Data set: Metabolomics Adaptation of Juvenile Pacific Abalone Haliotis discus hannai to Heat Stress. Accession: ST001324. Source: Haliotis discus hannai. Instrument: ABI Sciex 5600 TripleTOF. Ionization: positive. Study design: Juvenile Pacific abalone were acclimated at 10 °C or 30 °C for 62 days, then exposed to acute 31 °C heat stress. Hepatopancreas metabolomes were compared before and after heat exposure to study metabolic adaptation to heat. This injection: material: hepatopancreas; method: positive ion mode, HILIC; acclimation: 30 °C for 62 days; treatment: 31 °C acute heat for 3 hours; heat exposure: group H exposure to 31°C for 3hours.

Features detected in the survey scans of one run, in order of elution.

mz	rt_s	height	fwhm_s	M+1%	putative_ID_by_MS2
475.323	336	3.4e4	17	25
327.078	337	8.1e5	6	12
247.138	337	7.7e4	4	11
159.075	337	5.9e4	3	8
198.122	337	4.3e4	3	8
146.091	337	1.9e5	3	7	4-guanidinobutanoic acid, C5H11N3O2 [M+H]+
203.138	337	4.7e4	4	13
124.085	337	3.9e4	37	-
144.101	338	9.6e4	3	-
245.148	338	6.6e4	3	9	C11H21N2O4+
329.057	339	1.6e6	6	10
195.075	339	2.3e5	3	10	C9H11N2O3+
351.038	339	6.8e4	5	10
187.107	340	6.7e5	3	7
201.122	340	6.5e4	3	10	C9H17N2O3+
129.065	340	3.4e4	5	-
182.080	341	6.4e4	4	14
281.146	341	3.6e4	10	-	C12H22N2NaO4+
552.239	342	3.7e4	4	27
574.222	343	6.4e4	3	28
395.214	343	3.6e4	3	21
227.174	344	1.2e5	10	-
190.143	345	3.1e5	5	9
325.042	347	2.3e5	3	9
493.081	347	9.2e4	4	16
373.232	347	7.8e4	5	19	C18H33N2O6+
213.015	347	3.6e4	4	-
471.099	347	3.1e4	4	16
365.104	349	4.4e4	3	16
229.153	350	8.6e4	4	12
217.128	350	5.8e4	3	11
247.165	350	5.8e4	4	12	C11H23N2O4+
393.018	350	8.4e4	4	10
208.116	350	3.8e4	4	-
236.149	353	5.7e5	4	9
130.049	353	2.3e5	4	5
260.149	353	1.2e5	3	14
147.075	353	1.0e5	3	-
248.020	353	8.7e4	3	9	C8H10NO6S+
84.043	353	5.6e4	4	4
282.130	353	3.0e4	3	-
189.122	353	2.9e4	3	-
183.112	353	1.3e5	4	-
184.132	353	8.7e4	4	10
995.453	353	5.0e4	4	49
241.154	354	6.7e5	4	11
742.309	355	5.6e4	4	32
231.169	355	3.4e4	7	-
283.082	356	2.7e4	3	-
146.117	356	5.1e6	4	7
87.043	356	5.8e4	5	4
171.111	357	1.4e5	4	7
274.175	358	3.0e4	3	-
170.091	358	6.3e4	5	-
176.127	359	1.4e5	3	9
259.164	359	1.1e5	8	-
174.148	359	7.9e4	4	11
844.390	360	1.1e5	4	38
380.152	360	5.3e4	5	18
246.132	360	3.0e4	8	31
190.106	362	6.1e4	5	-
179.072	362	4.7e4	4	-
785.317	362	3.0e4	4	35
252.143	362	2.2e5	4	10
160.133	364	6.0e5	4	7
118.085	364	1.5e5	6	6
101.058	364	3.5e4	4	-
258.110	366	8.2e6	3	8
537.194	366	2.2e5	3	21	C16H40N2NaO12P2+
515.210	366	1.4e5	3	17	C16H41N2O12P2+
362.082	366	4.0e4	4	-
794.296	366	3.6e4	3	30
280.090	367	3.3e5	5	9
104.106	367	1.5e5	4	6
296.064	367	6.8e4	5	-	C8H20NO6P [M+K]+
226.082	368	5.0e4	4	-	C7H17NO5P+
834.372	368	4.1e4	4	42
851.398	368	3.1e4	4	43
856.353	369	1.4e5	4	39
334.105	369	2.8e4	4	15
261.143	371	3.5e4	4	13
238.127	371	3.5e4	3	10
496.211	373	1.1e5	3	21
232.621	373	5.2e4	7	22
248.111	373	4.6e4	3	-
194.101	374	1.5e5	4	7
291.050	374	1.2e5	3	8
255.063	374	6.8e4	3	8
582.198	375	5.7e4	3	23
189.122	375	3.6e4	4	-
360.149	375	2.9e4	5	15
365.104	376	6.9e4	5	13
591.248	377	3.7e5	4	24
607.222	377	4.1e4	3	27
574.092	377	3.0e4	3	17
569.266	378	4.8e4	4	30
148.060	379	7.7e5	3	4
130.049	379	4.6e5	3	5
84.044	379	3.2e5	3	4
311.123	379	1.1e5	3	14
102.054	379	8.3e4	3	5
208.116	379	6.4e4	4	-
415.093	379	5.4e4	8	17
334.106	380	1.4e5	4	13
649.808	380	5.2e4	4	65
372.140	380	2.9e4	3	-
671.790	381	3.0e4	4	61
262.129	381	3.8e5	3	11
175.071	381	8.3e4	4	6
1081.465	381	4.1e4	4	46
202.107	382	1.4e5	3	10
276.143	382	4.6e4	3	15
282.116	383	2.8e4	3	-
1067.449	384	1.5e5	4	49
523.237	384	9.8e4	4	58
531.750	384	3.2e4	4	55
534.228	384	3.0e4	4	51
323.129	387	2.1e5	6	13
694.312	388	3.4e4	4	30
784.346	390	1.3e5	4	67
762.363	390	5.6e4	4	83
770.876	390	5.2e4	4	82
792.333	390	3.4e4	5	69
773.354	390	3.3e4	4	77
642.799	392	3.0e4	4	59
306.153	392	1.4e5	3	13	C13H24NO7+
275.159	392	5.5e4	3	15
635.793	395	1.4e5	4	57
644.305	395	1.1e5	4	62
657.775	395	1.0e5	5	59
646.783	395	8.1e4	4	63
745.321	395	7.9e4	5	36
652.819	395	3.4e4	4	68
723.340	396	7.5e4	5	35
261.143	396	5.4e4	3	11
340.086	397	3.8e4	3	-
301.151	398	4.8e4	4	10
483.059	399	9.2e4	3	13
213.122	399	2.9e4	6	-
857.339	401	3.4e4	3	38
1011.350	402	4.9e4	3	41
233.112	410	5.5e4	3	-
523.730	411	4.0e4	4	54
293.097	411	8.3e4	3	12	EDTA, C10H16N2O8 [M+H]+
348.069	412	8.1e4	5	10
310.176	413	2.4e5	5	16
852.384	415	7.2e5	4	31
608.086	415	7.1e4	4	20
437.687	415	5.8e4	4	39
426.695	415	5.8e4	4	50
874.364	415	5.4e4	4	44
333.140	415	3.2e4	3	-
724.323	416	3.2e4	4	43
460.074	417	2.6e5	5	14
321.067	417	3.6e4	9	14	C10H17N4O4S2+
734.317	417	3.0e4	5	36
335.072	419	4.1e4	3	-	C9H20O11P+
233.149	421	5.6e4	5	11
616.269	421	3.2e4	3	62
489.113	424	6.5e4	4	14	Citicoline, C14H26N4O11P2 [M+H]+
966.376	424	3.3e4	5	41
568.182	425	6.2e4	6	22
352.087	426	4.5e4	4	11	C12H18NO11+
370.098	429	2.5e5	3	12	C12H20NO12+
375.052	429	7.1e4	4	12
219.132	433	2.8e4	4	11
458.057	435	3.0e4	4	19
709.274	437	7.3e4	4	30
875.347	440	3.4e4	4	41
401.105	442	2.2e5	8	15
478.084	449	2.9e4	4	16
291.128	449	2.8e4	4	10
507.131	457	2.8e4	5	20
118.086	461	2.5e5	5	6
203.149	464	6.1e4	7	10
184.073	465	3.7e5	11	4
691.278	473	5.9e4	3	26
546.128	473	3.6e4	3	20
689.210	476	3.5e4	4	25
398.201	477	1.4e5	4	15
583.750	478	3.0e4	4	52
562.745	481	6.0e4	3	48
175.119	482	9.9e5	7	6
189.160	495	4.1e5	7	8
278.179	497	5.3e4	5	33
384.185	499	6.9e4	5	17
260.194	503	2.9e4	4	16
369.248	513	3.6e4	7	22
246.180	528	3.1e4	7	13
259.165	563	1.9e5	92	-
128.069	571	7.9e4	97	7
111.043	571	3.9e4	95	7
258.180	571	3.1e4	93	-
371.264	572	3.7e4	98	-
215.174	572	1.1e5	48	11
198.148	572	8.9e4	50	11
145.096	572	3.4e4	83	-
227.175	574	4.1e5	67	12
453.342	574	9.4e4	69	26
124.086	589	4.6e4	7	7
